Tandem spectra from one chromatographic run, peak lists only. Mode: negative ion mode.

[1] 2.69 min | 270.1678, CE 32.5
# m/z	相対強度
52.9146	366
85.8684	432
92.1022	999
138.1165	571
164.8878	527
261.1830	443

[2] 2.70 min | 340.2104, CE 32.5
# m/z	相対強度
50.0138	47
61.9869	999
64.0522	55
103.9173	63
153.9638	55
263.9553	63
316.3008	72
337.8131	70

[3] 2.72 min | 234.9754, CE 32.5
# m/z	相対強度
59.0124	999
148.9376	38
207.9519	44

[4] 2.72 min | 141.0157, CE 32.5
# m/z	相対強度
59.0124	999

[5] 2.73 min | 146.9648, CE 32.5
# m/z	相対強度
61.9869	999

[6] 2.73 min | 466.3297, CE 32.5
# m/z	相対強度
78.9575	403
96.9586	999
140.0108	295
405.2741	94
440.3688	35

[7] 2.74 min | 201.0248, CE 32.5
# m/z	相対強度
59.0124	999
92.1023	34
99.9243	110
157.0348	69
159.0137	32
201.0244	178

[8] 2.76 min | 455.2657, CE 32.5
# m/z	相対強度
92.1031	35
199.1154	999
255.1418	93
437.2546	48

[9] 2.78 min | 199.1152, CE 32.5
# m/z	相対強度
61.9868	257
64.0451	46
106.9171	598
129.0359	58
147.0471	189
152.9104	185
199.1152	999

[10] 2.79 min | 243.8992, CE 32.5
# m/z	相対強度
61.9869	999
115.9193	38
197.9059	288
243.8990	127

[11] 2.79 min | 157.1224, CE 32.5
# m/z	相対強度
59.0124	111
94.0121	18
97.0642	22
98.9379	163
111.0801	25
113.0957	54
113.9249	397
114.9326	34
157.1223	999

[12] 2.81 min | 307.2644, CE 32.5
# m/z	相対強度
64.1769	76
65.5804	64
66.9437	70
83.2997	69
193.5373	82
249.3242	78
307.2638	999

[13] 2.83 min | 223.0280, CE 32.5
# m/z	相対強度
59.0122	28
61.9868	61
74.9893	71
92.0992	54
120.8726	30
143.1151	27
149.0086	43
223.0279	999

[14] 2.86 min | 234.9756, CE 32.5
# m/z	相対強度
59.0124	999
148.9380	38
175.9618	33
207.9519	73

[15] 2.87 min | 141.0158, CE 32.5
# m/z	相対強度
59.0124	999

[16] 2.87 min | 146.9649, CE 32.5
# m/z	相対強度
61.9869	999

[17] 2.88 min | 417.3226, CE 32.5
# m/z	相対強度
59.0124	999
77.0433	41
175.2139	40
200.9957	34
283.3053	52

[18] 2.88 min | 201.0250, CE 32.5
# m/z	相対強度
59.0124	999
99.9243	73
157.0346	76
159.0143	32
201.0239	145

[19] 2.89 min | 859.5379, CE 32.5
# m/z	相対強度
205.1600	324
221.1175	729
277.1814	999
284.3420	241
333.1721	280
389.2307	319
543.3145	261
551.3418	363
552.0546	244
774.1510	237
793.3374	286

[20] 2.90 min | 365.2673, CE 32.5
# m/z	相対強度
59.0124	156
283.2643	999
365.2682	62

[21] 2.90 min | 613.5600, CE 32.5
# m/z	相対強度
92.1022	91
283.2643	999
292.2156	31
611.1739	35

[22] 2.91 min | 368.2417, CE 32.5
# m/z	相対強度
61.9869	999
71.0281	30
92.0990	57

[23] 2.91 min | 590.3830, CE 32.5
# m/z	相対強度
94.0650	112
143.1065	319
147.0677	115
180.1415	102
267.2334	999
283.2632	526
284.2672	437
296.7202	107
500.4445	130

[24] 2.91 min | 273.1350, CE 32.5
# m/z	相対強度
55.8172	172
83.4426	189
100.2316	187
150.4980	188
203.0562	466
257.1040	597
273.1351	999

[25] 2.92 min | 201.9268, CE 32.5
# m/z	相対強度
59.0124	999
61.9869	129
80.0316	136
113.1073	141
116.9271	405

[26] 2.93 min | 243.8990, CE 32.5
# m/z	相対強度
61.9869	999
115.9193	37
197.9058	304
243.8992	131

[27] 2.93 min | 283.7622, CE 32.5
# m/z	相対強度
283.2642	999

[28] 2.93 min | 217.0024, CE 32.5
# m/z	相対強度
59.0124	999
61.9869	390
93.9965	31
123.0284	35
132.9811	43
139.9003	36
160.8235	32
162.0784	30
170.8741	40
170.8865	234
174.9914	434
217.0022	279

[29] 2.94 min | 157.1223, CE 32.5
# m/z	相対強度
55.0286	43
59.0123	137
98.9376	199
113.0594	31
113.0961	38
113.9249	584
114.9323	35
139.0751	30
157.1223	999

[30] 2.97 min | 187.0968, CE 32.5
# m/z	相対強度
97.0644	86
123.0802	34
125.0959	999
187.0967	469

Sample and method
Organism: Homo sapiens
Instrument: Thermo Q Exactive Orbitrap
Preparation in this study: 10 million reticulocytes extracted in cold MeOH:MeCN:H2O (5:3:2); UHPLC-MS on Thermo Q Exactive, positive and negative polarity, metabolomics and lipidomics; LipidSearch for lipids.
Run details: extract: MeOH:MeCN:H2O (5:3:2); material: cultured CD34+-derived reticulocytes; method: lipidomics, negative mode
Data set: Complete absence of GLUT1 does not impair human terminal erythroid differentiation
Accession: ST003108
